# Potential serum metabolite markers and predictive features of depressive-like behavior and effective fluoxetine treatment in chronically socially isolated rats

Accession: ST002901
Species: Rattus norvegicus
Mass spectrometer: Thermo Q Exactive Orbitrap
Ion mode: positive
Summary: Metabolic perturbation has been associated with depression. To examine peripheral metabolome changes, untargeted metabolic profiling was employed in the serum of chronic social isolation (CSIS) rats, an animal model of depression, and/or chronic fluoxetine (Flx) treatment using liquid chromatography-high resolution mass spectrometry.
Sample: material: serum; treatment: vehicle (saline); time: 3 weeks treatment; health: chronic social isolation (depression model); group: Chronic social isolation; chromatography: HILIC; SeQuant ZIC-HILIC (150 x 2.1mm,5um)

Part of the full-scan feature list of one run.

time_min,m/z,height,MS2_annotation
10.28,160.0964,3.1e6,
10.28,60.0558,2.6e6,
10.28,75.0755,2.4e6,
10.28,116.0760,2.1e6,
10.34,105.0738,2.8e6,
10.39,83.0602,7.7e7,
10.39,132.0765,4.7e6,
10.39,178.0859,2.1e6,C10H12NO2+
10.45,106.0861,5.5e6,
10.45,95.0602,3.4e6,C5H7N2+
10.45,141.1132,1.9e6,
10.67,83.0602,8.8e7,
10.67,84.9111,7.6e6,
10.67,104.1068,2.9e6,C5H14NO+
10.67,156.0419,2.1e6,
10.72,162.1122,1.0e9,C7H16NO3+
10.78,200.0679,6.1e7,C7H15KNO3+
10.78,122.9243,5.8e7,
10.78,79.9896,5.3e7,
10.78,162.1053,7.1e6,
10.78,162.1196,6.9e6,
10.78,208.8835,6.0e6,
10.78,162.1181,4.6e6,
10.78,460.7669,4.2e6,
10.78,163.1095,3.7e6,
10.78,323.2167,2.7e6,
10.78,376.8054,2.6e6,
10.78,628.6894,2.4e6,
10.84,290.8464,3.9e7,
10.84,206.8854,2.8e7,
10.84,458.7687,9.8e6,
10.84,542.7302,7.8e6,
10.84,374.8074,6.9e6,
10.84,626.6911,3.9e6,
10.84,544.7284,3.7e6,
10.94,247.1395,3.0e6,
11.00,157.0970,2.4e7,C7H13N2O2+
11.00,189.1230,2.7e6,
11.05,265.1112,3.0e7,Thiamine; C12H17N4OS [M]+
11.05,229.1542,1.7e7,C11H21N2O3+
11.05,122.0711,1.3e7,C6H8N3+
11.05,144.0476,6.1e6,
11.05,143.0813,3.6e6,
11.05,95.0602,3.2e6,
11.05,104.1068,2.1e6,
11.11,83.0603,8.8e7,
11.11,238.0988,9.6e6,Ketamine; C13H16ClNO [M+H]+
11.11,118.0861,8.9e6,
11.11,90.0548,7.1e6,
11.11,84.0636,4.2e6,
11.16,126.0218,3.1e8,C2H8NO3S+
11.16,167.0482,1.8e7,C4H11N2O3S+
11.16,143.0483,1.2e7,
11.16,188.1026,1.0e7,C7H14N3O3+
11.16,81.0446,8.6e6,
11.16,141.0656,5.6e6,C6H9N2O2+
11.16,148.0036,2.7e6,
11.16,127.0211,2.5e6,
11.16,241.1540,2.4e6,C12H21N2O3+
11.16,147.0762,2.4e6,
11.16,212.1026,2.2e6,
11.16,100.0755,2.0e6,
11.22,132.0653,3.9e7,
11.22,219.1336,2.2e7,C9H19N2O4+
11.22,217.1291,4.9e6,
11.22,215.0692,3.8e6,
11.33,90.0548,3.4e8,
11.33,120.0654,1.6e8,
11.33,83.0603,8.0e7,
11.33,102.0548,1.4e7,
11.33,74.0599,1.4e7,
11.33,94.0619,6.2e6,
11.33,125.0758,6.0e6,
11.38,132.0766,5.2e8,
11.38,136.0478,2.5e7,
11.38,64.0157,1.8e7,
11.38,175.1074,1.4e7,C7H15N2O3+
11.38,164.0291,1.2e7,
11.38,105.0418,1.0e7,
11.38,263.1455,1.0e7,
11.38,197.0893,6.7e6,
11.38,133.0735,5.6e6,
11.38,134.0185,4.8e6,
11.38,114.0660,4.3e6,
11.43,154.0584,6.0e7,
11.43,219.0712,5.1e6,
11.49,64.0159,2.4e8,
11.49,226.9512,1.7e8,
11.49,90.9766,1.0e8,
11.49,362.9258,5.4e7,
11.49,294.9384,3.7e7,
11.49,132.0031,2.8e7,
11.49,580.9034,2.6e6,
11.49,135.0027,2.2e6,
11.54,430.9133,5.3e7,
11.54,498.9006,3.7e7,
11.54,566.8878,2.9e7,
11.54,634.8750,2.2e7,
11.54,702.8622,1.6e7,
11.54,770.8493,1.2e7,
11.54,838.8366,8.8e6,
11.54,444.9287,3.7e6,
11.54,804.8433,3.5e6,
11.54,376.9412,3.3e6,
11.54,512.9162,2.9e6,
11.54,736.8558,2.7e6,
11.54,668.8687,2.5e6,
11.54,648.8905,1.9e6,
11.54,199.9904,1.9e6,
11.54,64.0177,1.9e6,
11.54,872.8304,1.9e6,
11.60,64.0160,1.8e8,
11.60,105.0423,1.7e8,
11.71,64.0159,2.3e8,
11.71,214.0060,1.7e7,
11.71,192.0241,1.5e7,
11.71,281.9931,1.4e7,
11.71,349.9805,6.1e6,
11.71,417.9678,6.0e6,
11.71,485.9552,4.5e6,
11.71,553.9425,3.6e6,
11.71,621.9296,2.8e6,
11.71,689.9169,2.4e6,
11.76,173.0296,3.8e6,
11.81,83.0603,7.2e7,
11.92,83.0603,7.3e7,
11.92,395.0019,4.5e6,
11.92,230.0954,3.6e6,Ergothioneine; C9H16N3O2S [M]+
11.98,191.0401,1.3e8,
11.98,259.0272,1.1e7,
11.98,327.0145,9.6e6,
11.98,171.0761,8.3e6,
11.98,337.1087,8.0e6,
11.98,81.0447,7.0e6,C4H5N2+
11.98,76.0391,4.3e6,
11.98,252.0772,3.6e6,
12.03,147.0763,1.5e8,Glutamine; C5H10N2O3 [M+H]+
12.03,130.0498,1.0e8,
12.03,120.0031,2.2e6,
12.03,151.0476,1.9e6,
12.08,166.0530,1.0e7,Methionine sulfoxide; C5H11NO3S [M+H]+
12.08,188.0349,4.1e6,
12.08,210.0168,2.6e6,
12.14,83.0603,7.3e7,
12.14,100.0756,5.0e6,
12.19,106.0497,8.2e7,C3H7NO3 [M+H]+
12.19,133.0606,3.8e7,
12.19,150.0136,4.8e6,
12.19,118.0861,4.8e6,
12.19,177.0244,4.7e6,
12.19,155.0424,2.7e6,
12.19,132.1018,2.1e6,
12.19,132.0766,2.1e6,
12.25,212.1002,7.3e6,
12.25,190.1183,4.6e6,
12.25,88.0392,3.8e6,
12.25,110.0568,2.8e6,
12.25,60.0446,2.6e6,
12.25,229.1179,2.0e6,
12.36,134.0446,3.6e6,C4H8NO4+
12.52,83.0603,4.8e7,
12.63,129.1021,1.1e7,
12.63,113.1072,3.0e6,1;4-Diazabicyclo[2.2.2]octane; C6H12N2 [M+H]+
12.69,205.0815,2.6e6,Glutamylglycine; C7H12N2O5 [M+H]+
12.74,176.1027,8.5e7,Citrulline; C6H13N3O3 [M+H]+
12.74,159.0762,6.2e7,
12.74,198.0846,1.9e7,
12.74,81.0447,6.9e6,
12.74,113.0708,5.1e6,C5H9N2O+
12.80,83.0603,7.7e7,
12.80,122.0810,1.8e7,
12.85,132.1017,1.9e6,
13.02,276.1185,3.9e6,C10H18N3O6+
13.02,216.0629,3.8e6,
13.02,403.2292,3.1e6,C16H31N6O6+
13.07,83.0603,6.3e7,
13.07,81.0447,7.0e6,
13.07,118.0861,3.8e6,C5H12NO2+
13.07,95.0603,2.9e6,C5H7N2+
13.07,132.1018,2.6e6,
13.07,104.1069,2.1e6,C5H14NO [M]+
13.13,90.0549,2.1e6,
13.35,255.0641,3.6e6,
13.52,83.0603,6.0e7,
13.52,100.0756,2.8e6,
13.52,132.1018,2.3e6,
13.63,81.0447,6.2e6,
13.91,83.0602,9.6e7,
13.91,132.1017,3.5e6,
13.91,118.0861,3.4e6,C5H12NO2+
13.91,245.1856,2.5e6,C12H25N2O3+
13.96,258.1097,3.2e8,C8H21NO6P+
13.96,280.0913,2.4e7,Glycero-3-phosphocholine; C8H20NO6P [M+Na]+
13.96,537.1939,1.5e7,C16H40N2NaO12P2+
13.96,515.2119,1.3e7,C16H41N2O12P2+
13.96,184.0730,3.6e6,C5H15NO4P+
13.96,104.1068,3.3e6,
13.96,794.2956,2.0e6,
14.13,132.1018,3.5e6,
14.29,116.0705,4.5e6,C5H10NO2+
